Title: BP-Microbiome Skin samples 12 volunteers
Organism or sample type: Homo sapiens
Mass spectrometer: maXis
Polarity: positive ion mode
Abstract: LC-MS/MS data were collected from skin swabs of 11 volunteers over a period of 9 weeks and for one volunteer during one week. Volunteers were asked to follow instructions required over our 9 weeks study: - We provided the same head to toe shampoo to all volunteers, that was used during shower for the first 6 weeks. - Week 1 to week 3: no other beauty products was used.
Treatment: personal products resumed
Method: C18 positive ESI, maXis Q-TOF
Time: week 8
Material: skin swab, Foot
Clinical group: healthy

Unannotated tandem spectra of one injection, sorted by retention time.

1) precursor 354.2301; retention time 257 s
115.111 65
116.066 52
121.064 61
135.077 63
137.838 7
139.108 40
151.115 75
165.125 50
179.107 44
184.068 32
188.908 7
210.063 53
222.060 58
239.137 81
257.172 25
276.206 52
283.167 53
291.124 52
293.176 44
310.085 66
311.083 25
321.170 43
331.216 34
337.158 50
338.352 100
339.187 32
352.215 23
352.652 58
354.231 43

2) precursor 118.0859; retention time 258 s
82.374 19
118.085 100

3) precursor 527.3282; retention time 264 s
139.076 34
155.070 46
167.069 54
203.069 41
203.108 46
213.111 44
222.086 45
245.076 38
252.071 47
253.161 50
256.121 51
277.138 40
279.117 41
283.074 39
319.065 42
329.096 46
336.188 50
345.214 46
383.103 48
383.177 52
424.707 57
459.285 36
466.796 39
475.261 63
475.296 38
475.335 45
480.001 35
481.195 34
484.143 41
490.128 47
490.194 41
493.293 39
495.321 44
507.500 42
519.505 100
525.289 38

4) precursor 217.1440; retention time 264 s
93.067 12
97.111 2
109.067 7
125.096 43
125.149 4
130.146 11
135.082 38
153.090 14
171.105 26
181.092 16
183.109 12
189.106 10
189.124 19
199.002 14
199.131 16
200.136 10
201.113 3
201.153 11
205.105 20
217.146 100

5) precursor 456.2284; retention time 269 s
115.037 17
121.062 15
144.109 17
155.120 14
165.092 16
175.112 16
177.117 22
200.105 11
211.133 13
222.080 19
228.039 13
229.088 17
231.078 18
232.094 11
235.005 11
249.169 18
262.095 19
275.166 15
292.145 15
298.994 23
301.740 11
337.110 13
338.056 11
353.132 12
393.215 14
408.196 15
409.177 15
419.931 11
421.293 18
423.217 14
428.768 13
441.148 17
441.206 17
450.158 12
454.330 13
456.226 100

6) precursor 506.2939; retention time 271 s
127.118 45
131.089 41
140.071 51
141.092 44
167.067 47
173.100 38
185.116 40
187.098 39
197.127 53
199.147 36
207.080 46
215.138 42
227.123 88
238.111 39
246.146 40
251.163 37
259.078 35
283.160 43
316.184 43
319.154 37
339.245 37
349.188 55
364.194 48
426.220 36
430.181 38
437.127 36
442.982 37
453.240 75
467.303 47
471.260 100
471.321 38
472.180 38
486.227 43
488.491 48
504.240 38
506.292 66

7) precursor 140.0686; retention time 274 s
78.950 29
84.960 100
84.989 59
95.088 48
102.969 78
109.028 41
120.984 42
121.989 55
140.069 41

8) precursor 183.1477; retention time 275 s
99.044 47
123.045 38
125.109 45
129.069 46
155.065 51
156.137 44
159.970 100
162.003 21
183.147 68

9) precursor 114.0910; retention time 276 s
113.096 14
114.092 100
114.277 16

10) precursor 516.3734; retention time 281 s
111.078 20
121.066 24
124.117 21
129.125 18
133.088 19
161.096 21
165.102 18
173.079 20
173.152 19
174.143 19
175.038 27
177.118 22
178.060 23
183.104 20
189.121 26
209.030 22
217.178 22
221.139 20
228.111 20
239.149 20
283.043 19
309.182 22
377.238 18
397.238 19
408.654 20
425.834 19
445.320 35
476.878 24
481.434 20
483.356 26
499.004 19
499.347 77
500.344 22
500.382 18
502.354 24
516.373 100

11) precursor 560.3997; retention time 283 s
87.045 8
89.059 11
118.088 12
133.086 16
145.104 10
155.112 10
173.092 9
175.031 9
175.094 10
177.059 9
177.110 12
197.127 11
219.119 8
226.974 9
229.027 10
233.125 8
252.169 8
257.121 9
261.183 10
267.159 9
277.194 9
281.931 8
301.223 11
309.196 12
310.176 8
363.197 14
367.254 10
405.246 9
447.101 10
451.483 13
459.203 9
501.281 10
517.260 8
532.145 8
543.373 24
560.400 100

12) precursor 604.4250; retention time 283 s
117.071 14
117.092 21
123.081 19
127.976 17
133.087 27
167.111 17
167.142 17
175.094 16
177.117 26
207.094 13
209.081 13
209.119 21
217.190 14
227.103 14
233.104 12
243.175 20
250.159 19
259.178 14
262.929 14
264.029 13
285.139 18
286.108 13
304.121 17
304.176 15
327.212 15
333.078 19
371.166 14
378.034 16
390.173 14
490.207 14
546.693 17
559.052 13
587.407 35
588.403 26
601.307 14
604.428 100

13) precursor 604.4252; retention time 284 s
89.055 13
117.097 17
133.086 12
135.096 20
196.068 17
227.139 12
258.129 13
267.052 12
277.088 14
307.182 17
330.103 13
330.215 12
330.883 11
331.169 22
349.207 11
351.182 19
365.181 16
368.204 10
383.114 11
401.102 16
407.233 10
416.228 13
438.796 12
449.209 12
450.305 16
490.295 17
499.351 14
514.262 13
551.263 13
551.328 19
585.316 16
587.339 13
587.391 33
588.407 11
600.873 15
604.425 100

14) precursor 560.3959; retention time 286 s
133.087 66
179.109 57
191.070 63
196.107 51
205.127 80
211.127 57
221.148 63
266.088 74
269.223 63
287.192 53
328.789 60
335.226 57
361.241 56
369.158 55
377.226 70
381.217 54
387.191 72
413.224 63
417.315 66
426.852 55
441.298 58
447.126 53
465.328 91
466.203 51
497.265 69
502.282 58
508.364 49
514.131 60
517.341 55
520.506 73
523.290 49
523.390 69
527.327 52
543.018 55
544.371 58
560.404 100

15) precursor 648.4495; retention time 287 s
140.066 40
155.107 36
157.104 50
181.049 40
227.130 51
242.143 41
286.192 40
307.151 33
325.198 36
330.236 37
333.157 33
341.173 38
347.185 55
351.223 36
355.738 38
405.229 39
415.234 44
425.251 56
435.230 68
441.301 36
455.215 34
456.255 44
461.233 33
480.863 39
487.239 48
502.237 40
505.137 34
538.916 41
552.130 33
603.164 38
613.318 33
629.333 51
631.422 39
632.248 35
645.443 39
648.453 100

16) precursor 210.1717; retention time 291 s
81.073 35
100.102 100
101.100 42
104.846 31
107.067 35
109.102 40
111.126 70
133.081 43
133.973 20
138.130 43
149.058 89
149.923 18
151.074 37
151.979 29
152.882 14
165.143 46
175.095 37
176.095 49
177.061 27
192.110 42
193.084 31
193.120 12
195.120 50

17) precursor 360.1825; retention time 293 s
101.058 26
105.032 100
129.089 28
141.090 15
151.039 45
162.943 18
163.045 16
163.076 91
163.108 43
164.077 94
169.085 41
209.153 40
217.122 61
232.061 50
243.116 38
247.165 9
250.121 58
286.145 21
303.888 5
306.246 39
308.190 36
322.983 20
323.036 24
323.229 29
325.202 78
326.235 25
332.222 65
340.143 34
343.141 19
343.218 46
344.221 55

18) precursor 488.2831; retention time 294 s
95.051 75
102.092 55
107.085 43
171.097 71
173.087 69
177.159 51
181.118 63
193.158 42
200.879 43
209.118 58
223.160 42
227.129 99
245.142 94
249.191 43
265.158 58
283.154 47
293.213 41
295.129 51
371.181 43
371.231 72
377.149 51
401.146 50
406.234 53
406.483 40
419.234 42
431.183 44
433.266 43
452.281 49
453.245 100
453.302 46
454.252 64
454.304 45
469.294 49
470.281 57
471.273 45
471.346 43

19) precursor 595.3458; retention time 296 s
87.046 38
133.095 50
151.110 64
169.059 45
184.111 29
185.080 63
191.130 44
198.105 49
222.104 44
227.022 38
228.129 42
231.171 53
246.175 42
248.210 35
251.074 40
266.960 38
267.155 33
276.916 47
301.105 33
326.227 49
339.204 44
351.178 43
398.177 41
451.284 51
459.190 39
459.233 38
465.242 34
473.238 37
522.345 32
534.302 38
592.355 50
593.281 31
593.328 32
593.362 31
593.449 41
595.341 100

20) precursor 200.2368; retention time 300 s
114.032 26
123.043 22
131.082 13
140.067 26
156.137 22
169.080 5
170.069 38
183.152 23
186.102 27
200.240 100

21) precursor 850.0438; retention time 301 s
156.045 26
191.067 29
217.032 29
254.241 31
274.971 30
275.083 30
289.995 29
351.208 27
358.928 34
369.223 34
411.186 30
414.284 30
423.221 28
431.943 34
453.940 30
509.230 32
518.033 26
523.968 25
524.155 26
531.238 29
555.171 31
563.974 36
573.299 32
593.324 32
635.975 27
653.387 31
693.964 27
700.236 27
714.065 30
808.005 100
808.013 55
809.003 51
812.533 29
833.864 31
836.536 26
850.053 44

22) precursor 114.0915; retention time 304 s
98.975 8
114.091 100

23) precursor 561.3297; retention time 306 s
106.036 47
129.094 38
139.074 61
143.108 73
144.111 48
157.082 38
177.122 44
191.139 45
213.110 59
213.160 38
214.110 40
221.154 47
227.129 98
230.241 38
257.149 42
298.108 42
305.151 38
363.208 40
369.268 46
373.227 100
374.224 42
387.237 56
401.219 83
416.990 53
438.142 44
444.804 62
467.143 42
468.326 46
493.323 40
519.504 58
525.310 54
525.398 44
529.310 44
544.305 89
546.135 42
559.366 39

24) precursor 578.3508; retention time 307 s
145.094 58
189.122 52
197.160 57
227.133 43
252.232 47
258.957 47
260.093 49
271.092 48
278.178 41
283.157 43
295.242 42
355.213 100
356.969 77
373.220 94
379.202 50
380.934 55
381.198 48
383.203 57
385.233 42
401.210 42
402.230 80
403.223 41
441.256 42
450.794 59
476.206 41
524.323 48
525.334 74
531.320 52
541.486 74
543.304 97
545.346 63
545.402 53
561.352 89
575.302 70
576.339 46
578.346 42

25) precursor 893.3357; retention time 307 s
86.094 54
117.028 39
177.055 100
190.060 40
204.104 54
251.163 41
265.080 38
329.232 44
334.211 53
335.207 34
338.100 34
340.282 33
341.174 34
357.130 35
381.159 34
389.231 55
424.833 36
426.129 38
432.175 41
455.106 54
489.150 47
492.273 36
498.915 46
553.327 37
588.149 35
595.345 36
597.281 42
620.918 38
641.198 38
668.956 41
673.298 34
811.015 36
811.966 39
837.927 37
843.305 47
888.549 42

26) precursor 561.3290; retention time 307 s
111.082 70
143.106 56
175.099 56
222.122 51
230.268 57
231.129 47
247.093 48
247.168 43
252.140 47
253.053 55
270.274 43
277.184 55
279.164 40
307.151 40
341.144 46
360.221 47
391.006 46
398.911 54
401.215 100
422.959 48
445.260 56
446.268 47
456.132 48
461.271 48
484.304 41
487.310 44
504.338 70
507.320 47
516.089 42
524.375 44
527.278 52
529.255 41
529.301 49
541.379 52
559.321 77
561.335 81

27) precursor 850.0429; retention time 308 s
121.077 37
173.985 39
185.127 38
199.144 39
201.059 44
285.010 29
298.214 33
299.933 35
301.088 43
305.102 32
331.216 32
359.117 35
401.210 36
429.954 44
445.031 33
449.289 31
549.360 31
564.300 38
564.961 32
570.138 38
584.135 41
592.719 32
608.856 44
634.726 46
744.562 34
744.600 31
780.388 34
789.868 40
805.341 35
808.002 100
808.136 38
808.988 34
821.157 35
846.448 38
848.358 43
850.044 71

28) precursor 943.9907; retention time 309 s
86.098 39
173.129 45
235.105 29
267.107 27
271.223 28
282.081 29
293.251 29
313.233 37
314.159 37
315.150 27
384.945 40
395.121 32
417.165 27
423.221 28
430.160 32
463.152 40
480.994 27
555.340 36
567.279 34
567.317 37
582.158 30
585.318 27
656.012 38
665.988 33
685.241 37
776.655 45
791.389 36
795.342 32
817.169 42
853.676 32
863.468 32
880.839 27
901.443 32
903.438 41
918.733 32
943.991 100

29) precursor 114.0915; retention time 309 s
92.880 5
114.091 100

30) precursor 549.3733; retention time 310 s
97.095 62
183.120 100
187.076 76
190.137 45
212.090 66
219.122 67
229.154 47
231.138 71
241.102 66
247.938 49
267.188 49
292.156 47
301.212 49
323.204 43
337.190 58
344.867 69
352.222 47
355.187 52
369.219 58
381.322 62
387.233 65
431.118 42
443.146 69
457.344 42
462.973 45
479.308 43
483.124 56
487.266 45
501.103 62
511.296 54
512.326 40
516.252 49
531.329 56
539.508 63
547.338 70
547.352 55

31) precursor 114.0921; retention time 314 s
94.046 15
114.091 100

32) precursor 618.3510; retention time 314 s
97.099 34
109.102 32
117.088 34
128.961 51
133.100 39
143.102 38
167.106 30
171.099 40
181.102 32
191.904 32
211.009 32
227.127 100
227.162 29
231.020 40
239.128 34
271.135 32
282.161 30
335.197 35
351.920 28
378.192 39
393.278 39
413.215 30
414.199 30
439.238 30
462.178 37
471.243 44
487.197 28
521.346 39
529.133 28
561.579 28
579.298 28
583.302 29
599.509 29
601.329 30
601.434 31
616.370 41

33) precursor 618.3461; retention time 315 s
111.038 37
118.060 45
135.119 35
152.077 33
167.142 39
181.121 31
183.098 37
184.133 44
204.997 37
215.126 35
218.131 38
225.094 35
227.136 38
249.147 33
259.091 43
261.117 37
295.280 33
297.172 42
333.187 31
357.239 32
359.867 33
377.072 33
396.719 42
397.224 36
413.289 41
423.245 32
445.140 34
477.990 34
525.316 31
539.669 31
559.198 40
583.316 100
585.361 35
601.341 38
601.462 42
618.340 48

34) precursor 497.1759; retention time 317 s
90.945 30
107.971 33
140.064 44
175.033 34
175.151 35
188.913 36
196.120 31
211.043 40
211.101 45
217.075 38
244.174 34
249.188 28
251.093 34
257.152 34
268.154 36
268.962 29
277.072 36
280.880 35
290.124 37
325.234 29
329.009 34
331.129 34
343.915 34
351.160 30
375.136 29
381.229 29
383.028 46
409.281 38
420.273 34
424.288 28
445.353 32
446.340 46
459.322 34
463.310 30
469.066 39
497.181 100

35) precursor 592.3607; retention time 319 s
143.118 65
153.089 78
177.109 64
181.081 63
187.090 82
189.110 69
199.150 55
215.152 56
227.126 100
243.116 89
245.138 75
256.257 60
257.152 55
264.165 67
270.127 61
283.160 57
305.166 63
309.259 53
364.778 57
369.226 73
387.245 61
389.235 52
393.179 70
397.230 74
415.236 64
416.240 56
435.284 63
442.271 58
455.255 73
455.286 65
537.298 61
556.352 53
558.347 58
573.327 58
582.839 80
589.350 53

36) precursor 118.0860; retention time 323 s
118.067 21
118.087 100

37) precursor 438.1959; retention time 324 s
97.029 25
115.111 24
121.038 17
123.045 26
135.001 16
147.078 15
205.051 17
207.102 20
221.092 16
229.135 15
236.204 18
258.889 20
264.993 23
277.210 22
278.052 27
291.205 19
341.206 22
349.173 15
351.193 18
371.177 14
371.211 15
371.242 30
372.242 17
384.870 17
387.294 15
393.238 22
410.384 17
412.929 14
418.287 22
419.214 17
419.283 15
421.264 19
423.335 15
435.283 17
436.285 100
438.197 66

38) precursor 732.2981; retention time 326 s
97.062 17
119.086 22
137.061 22
138.060 23
146.941 18
165.095 19
172.173 24
173.131 16
177.054 100
178.056 59
187.109 24
247.065 18
251.156 17
279.057 21
311.087 19
327.160 16
363.216 16
378.269 18
398.840 18
423.290 18
427.086 21
437.198 19
439.262 17
441.227 21
447.189 16
470.195 22
481.242 20
516.116 21
521.207 25
532.108 19
589.157 18
643.450 19
647.910 21
663.318 18
663.422 16
699.457 22

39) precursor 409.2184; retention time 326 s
182.091 35
195.131 30
218.202 41
245.069 46
245.225 40
246.041 46
257.031 40
265.138 32
271.164 32
292.931 5
300.919 42
301.043 40
306.208 43
319.161 36
321.209 33
324.320 17
330.793 45
355.224 52
355.291 29
355.297 43
356.304 16
362.190 38
368.158 29
369.891 25
375.221 31
377.276 33
379.349 10
406.820 33
407.217 32
407.253 29
407.317 21
409.216 100

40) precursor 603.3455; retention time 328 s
123.081 64
141.089 54
181.121 58
207.128 59
227.127 54
241.022 62
261.111 86
305.241 55
322.247 74
331.831 55
359.192 50
365.132 50
367.319 58
401.011 58
425.100 53
443.154 73
471.329 56
486.713 73
487.192 54
489.278 72
490.730 62
495.865 74
513.361 56
535.254 67
540.395 51
541.148 50
553.341 85
559.273 83
567.303 74
569.364 90
576.220 56
585.333 100
587.354 54
600.371 50
601.363 51
601.391 68
